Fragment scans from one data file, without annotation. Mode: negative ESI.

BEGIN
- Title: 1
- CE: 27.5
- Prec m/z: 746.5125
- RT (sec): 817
78.959 ... 999; 98.335 ... 269; 168.043 ... 655
END

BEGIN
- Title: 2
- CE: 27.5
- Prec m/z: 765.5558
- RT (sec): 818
61.988 ... 999; 255.232 ... 666; 256.236 ... 729; 257.239 ... 284
END

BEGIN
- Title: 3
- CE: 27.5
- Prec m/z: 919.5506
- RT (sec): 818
112.986 ... 999; 113.989 ... 46
END

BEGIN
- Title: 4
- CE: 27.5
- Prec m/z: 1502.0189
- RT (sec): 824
255.233 ... 999; 256.237 ... 106; 283.242 ... 211; 303.233 ... 615; 327.233 ... 354
452.277 ... 165; 738.507 ... 493; 739.498 ... 105; 762.508 ... 568; 763.506 ... 140
END

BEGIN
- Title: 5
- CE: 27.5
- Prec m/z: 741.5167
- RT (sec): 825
256.236 ... 999; 303.233 ... 657; 304.236 ... 812; 305.239 ... 679
END

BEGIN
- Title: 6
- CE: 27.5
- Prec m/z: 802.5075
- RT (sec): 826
253.217 ... 609; 255.232 ... 105; 281.248 ... 999
END

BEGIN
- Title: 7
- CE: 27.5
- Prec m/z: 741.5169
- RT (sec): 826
256.237 ... 969; 304.236 ... 999
END

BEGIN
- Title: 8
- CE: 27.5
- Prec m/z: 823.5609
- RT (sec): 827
98.337 ... 964; 255.233 ... 999; 303.234 ... 811
END

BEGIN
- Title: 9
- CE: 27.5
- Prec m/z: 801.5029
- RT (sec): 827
255.233 ... 999; 277.217 ... 947; 278.221 ... 718; 279.232 ... 538; 283.265 ... 573
303.233 ... 900; 307.264 ... 929
END

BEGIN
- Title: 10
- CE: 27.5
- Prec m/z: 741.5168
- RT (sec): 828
255.232 ... 583; 256.236 ... 819; 257.240 ... 427; 303.231 ... 570; 304.236 ... 999
305.239 ... 539; 306.242 ... 343
END

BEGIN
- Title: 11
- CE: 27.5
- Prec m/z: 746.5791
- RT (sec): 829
78.959 ... 999; 98.337 ... 656
END

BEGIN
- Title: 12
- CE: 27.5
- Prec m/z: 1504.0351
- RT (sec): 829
255.233 ... 499; 259.242 ... 118; 281.248 ... 281; 303.233 ... 999; 304.236 ... 72
329.248 ... 128; 452.278 ... 82; 738.507 ... 390; 739.514 ... 71; 764.523 ... 433
END
